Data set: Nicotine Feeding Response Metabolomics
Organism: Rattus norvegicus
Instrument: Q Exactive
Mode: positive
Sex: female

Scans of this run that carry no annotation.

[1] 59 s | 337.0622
tall (30-100%) | 289.0613	317.0563	337.0626
medium (5-30%) | 132.0037	138.0531	178.0094	203.0771	204.0244	217.0566	231.0558	233.0515	247.0672	279.0559	290.0645	318.0599
short (0-5%) | 149.0189	176.0661	265.0641

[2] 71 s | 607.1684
tall (30-100%) | 315.0668	315.0806
medium (5-30%) | 160.0605	293.0984	316.0673	316.0855
short (0-5%) | 91.8900	132.0658	227.0880	255.0467	271.0782	287.0729	317.0661

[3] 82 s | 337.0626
tall (30-100%) | 317.0564	337.0627
medium (5-30%) | 132.0036	175.0457	178.0092	203.0774	204.0247	215.0876	233.0512	247.0668	279.0568	289.0609	318.0597
short (0-5%) | 62.9822	138.0531	217.0567	221.0876	265.0651

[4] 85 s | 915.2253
tall (30-100%) | 331.0449
medium (5-30%) | 225.0553	243.0650	261.0754	269.0451	287.0557	305.0661	332.0482	349.0557	693.7497
short (0-5%) | 131.0594	436.9671

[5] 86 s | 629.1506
tall (30-100%) | 337.0624
medium (5-30%) | 160.0606	204.0250	293.0982	315.0801	338.0659
short (0-5%) | 132.0659	203.0769	247.0670	279.0565	294.1028

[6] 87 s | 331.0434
tall (30-100%) | 225.0549	243.0655	269.0448	287.0554	305.0660	331.0464
medium (5-30%) | 56.9653	125.1077	164.0233	181.0652	199.0761	217.0862	226.0582	231.0653	244.0693	261.0763	288.0588	310.0716

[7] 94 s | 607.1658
tall (30-100%) | 315.0667	315.0805
medium (5-30%) | 132.0658	160.0604	293.0979	316.0672	316.0858	317.0662
short (0-5%) | 104.0822	182.0432	204.9294	218.2408	271.0774

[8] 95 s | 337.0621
tall (30-100%) | 317.0562	337.0628
medium (5-30%) | 132.0035	138.0530	146.0193	175.0461	203.0771	204.0247	215.0880	231.0562	233.0515	247.0668	265.0656	279.0565	289.0613	318.0600
short (0-5%) | 178.0092	221.0883

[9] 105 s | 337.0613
tall (30-100%) | 317.0562	337.0627
medium (5-30%) | 132.0036	175.0460	203.0771	204.0247	247.0672	265.0645	279.0564	289.0609
short (0-5%) | 138.0531	146.0193	160.0350	215.0873	221.0878	233.0513	261.0462	267.0457

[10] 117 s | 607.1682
tall (30-100%) | 315.0667	315.0803
medium (5-30%) | 160.0607	293.0984	316.0679	316.0849
short (0-5%) | 51.0208	111.0086	117.8955	121.0506	135.1637	172.8803	191.0631	255.0457	278.1335	288.0298	409.3873	436.7339

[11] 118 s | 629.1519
tall (30-100%) | 337.0625
medium (5-30%) | 160.0606	204.0246	293.0989	315.0803	338.0659
short (0-5%) | 132.0035	132.0658	203.0775	221.0884	279.0567	316.0832

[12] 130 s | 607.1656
tall (30-100%) | 315.0667	315.0805
medium (5-30%) | 160.0609	293.0979	316.0694	316.0840
short (0-5%) | 51.9390	64.9716	94.0349	111.9016	167.1667	175.9682	182.0425	554.3625

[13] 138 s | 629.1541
tall (30-100%) | 337.0624
medium (5-30%) | 160.0605	204.0247	293.0978	315.0803	338.0665
short (0-5%) | 132.0037	203.0772	279.0573

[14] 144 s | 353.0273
tall (30-100%) | 317.0564	353.0264
medium (5-30%) | 96.9574	99.1067	134.9979	139.9946	165.9790	183.9896	186.0056	215.0873	239.0683	251.0090	265.0475	267.0459	293.0250	309.0375	311.0354	327.0494

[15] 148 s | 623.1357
tall (30-100%) | 287.0553	331.0453
medium (5-30%) | 225.0550	243.0658	288.0585	305.0661	332.0484	349.0544	425.9050
short (0-5%) | 64.0745	108.8875	147.8298	257.1584	301.8936

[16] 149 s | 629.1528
tall (30-100%) | 337.0623
medium (5-30%) | 160.0607	315.0800	338.0656
short (0-5%) | 203.0774	204.0247	279.0569	293.0979	316.0829

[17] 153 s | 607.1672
tall (30-100%) | 315.0818
medium (5-30%) | 160.0607	293.0981	315.0665	316.0697	316.0855	446.5088
short (0-5%) | 50.8978	73.8996	155.0002	197.1443	244.0521	349.2806	366.8502	517.1411

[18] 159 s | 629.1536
tall (30-100%) | 337.0625
medium (5-30%) | 204.0247	315.0802	338.0659
short (0-5%) | 160.0609	279.0562	293.0986

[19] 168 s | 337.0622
tall (30-100%) | 337.0627
medium (5-30%) | 132.0036	138.0530	203.0773	204.0248	233.0515	247.0673	279.0566	317.0562
short (0-5%) | 146.0195	164.0296	175.0459	178.0093	217.0563	221.0872	261.0461	265.0652	289.0617

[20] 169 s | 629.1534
tall (30-100%) | 337.0623
medium (5-30%) | 160.0605	204.0247	315.0799	338.0660
short (0-5%) | 132.0659	247.0667	279.0571	293.0988

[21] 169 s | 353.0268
tall (30-100%) | 317.0558	353.0266
medium (5-30%) | 85.9473	91.8901	91.8926	96.9574	142.0599	142.8190	167.9949	186.0049	209.0786	215.0880	233.0784	239.0672	251.0097	265.0474	308.9013	309.0374

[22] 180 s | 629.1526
tall (30-100%) | 337.0623
medium (5-30%) | 204.0246	315.0800	338.0661
short (0-5%) | 160.0605	203.0771	221.0876	247.0671	279.0571	293.0984

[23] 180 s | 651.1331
tall (30-100%) | 315.0799	359.0450
medium (5-30%) | 269.0483	316.0835
short (0-5%) | 57.0086	62.9625	73.0676	91.8923	150.8799	199.9915	233.2172	271.6988	305.8838	353.8570	425.5055	442.9589	451.2428	476.4692

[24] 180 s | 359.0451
tall (30-100%) | 269.0487	359.0450
medium (5-30%) | 62.9823	66.9151	89.9041	100.9476	132.0032	191.9530	192.2372	199.9906	204.0245	257.0497	270.0520	278.3311	287.0597	301.0383	328.8983	339.0383

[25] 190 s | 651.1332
tall (30-100%) | 315.0801	359.0449
medium (5-30%) | 269.0490	316.0842
short (0-5%) | 59.0251	61.9913	67.0414	152.0324	203.9203	242.1883	243.1319	262.0136	407.9657	453.3134

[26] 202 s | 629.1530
tall (30-100%) | 337.0626
medium (5-30%) | 204.0248	279.0562	315.0804	338.0666
short (0-5%) | 160.0609	203.0770	221.0875	337.0835

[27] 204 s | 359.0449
tall (30-100%) | 269.0486	359.0454
medium (5-30%) | 62.9822	91.8907	138.0529	199.9914	204.0246	226.0069	255.0335	257.0479	267.1265	287.0590	301.0389	339.0383
short (0-5%) | 73.9265	90.9251	119.8483	266.1133

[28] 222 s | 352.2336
tall (30-100%) | 86.8908	91.8914	96.9576	97.0650	113.0599	124.1659	134.9982	139.9203	141.0647	165.9794	186.0058	193.0867	249.0159	251.0090	265.0482	293.0062	309.0374	317.0562

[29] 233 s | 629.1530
tall (30-100%) | 337.0625
medium (5-30%) | 204.0250	315.0800	338.0667
short (0-5%) | 91.8918	138.0530	247.0667	279.0573	316.0829	483.5855	490.5245	559.8642

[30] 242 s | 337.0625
tall (30-100%) | 337.0624
medium (5-30%) | 132.0036	138.0532	175.0457	203.0772	204.0248	217.0560	233.0511	247.0671	279.0566
short (0-5%) | 146.0194	160.0347	164.0297	178.0092	221.0876	235.0664	261.0463	317.0562

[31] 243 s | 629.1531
tall (30-100%) | 337.0625
medium (5-30%) | 315.0798	338.0660
short (0-5%) | 91.8901	124.0693	146.0149	168.8689	203.0775	204.0246	279.0564	341.3474	381.9484	506.2087	539.3574	593.2967

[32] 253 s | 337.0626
tall (30-100%) | 337.0625
medium (5-30%) | 132.0037	138.0531	175.0460	203.0772	204.0248	217.0563	221.0876	233.0510	247.0662	279.0566
short (0-5%) | 146.0190	160.0348	164.0291	178.0092	221.0511	261.0459	317.0564

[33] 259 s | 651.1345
tall (30-100%) | 315.0803	359.0455
medium (5-30%) | 269.0489	316.0837
short (0-5%) | 56.0408	175.9198	180.9306	182.0425	220.9009	241.1142	254.1387	294.3138	297.3699	372.0712	402.7067	617.4973	632.1160

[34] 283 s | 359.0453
tall (30-100%) | 269.0485	359.0450
medium (5-30%) | 62.9822	132.0037	138.0532	199.9912	204.0253	255.0332	287.0593	301.0395
short (0-5%) | 74.0968	90.9766	103.9480	134.0190	204.8999	217.1614	245.1994	315.0533

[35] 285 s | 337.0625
tall (30-100%) | 337.0623
medium (5-30%) | 132.0036	138.0529	146.0191	175.0458	203.0770	204.0247	221.0876	233.0513	247.0668	279.0567
short (0-5%) | 62.9821	137.0579	160.0348	164.0294	217.0566	235.0668	317.0564

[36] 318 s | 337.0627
tall (30-100%) | 337.0627
medium (5-30%) | 80.9481	82.9451	132.0037	138.0531	175.0458	178.0091	203.0774	204.0251	217.0561	221.0873	247.0667	261.0465	279.0569
short (0-5%) | 135.0862	247.8412	324.2614

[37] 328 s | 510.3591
tall (30-100%) | 510.3593
medium (5-30%) | 90.9767	312.0186
short (0-5%) | 104.9711	199.7891

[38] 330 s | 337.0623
tall (30-100%) | 337.0624
medium (5-30%) | 80.9480	82.9450	90.9766	132.0035	138.0529	160.0352	175.0459	203.0774	204.0248	217.0562	233.0507	247.0665	265.0652	279.0571
short (0-5%) | 140.0685	221.0880	333.0017

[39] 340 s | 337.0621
tall (30-100%) | 337.0622
medium (5-30%) | 80.9482	80.9807	85.0982	90.9769	91.8918	132.0039	137.0789	143.0569	164.0299	175.0458	204.0251	221.0872	221.1342	247.0666	279.0569	314.9800	334.9728

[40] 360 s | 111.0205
tall (30-100%) | 87.0042	88.0044	97.0097
medium (5-30%) | 70.0655	77.9990	89.0021	96.0094	98.0074
short (0-5%) | 58.0657	72.9374	90.9477	99.0137	100.0245	105.0035	106.0149	107.0127

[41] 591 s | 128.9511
tall (30-100%) | 87.0042	113.9640
medium (5-30%) | 77.9990	86.0066	88.9527	96.0095	110.0203
short (0-5%) | 98.0137	111.9685	112.9670

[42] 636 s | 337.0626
tall (30-100%) | 204.0248	337.0627
medium (5-30%) | 67.0933	82.9578	126.0298	132.0036	175.0457	178.0088	197.0766	203.0776	215.0871	221.0876	233.0516	249.0341	267.0460	279.0569	313.9699
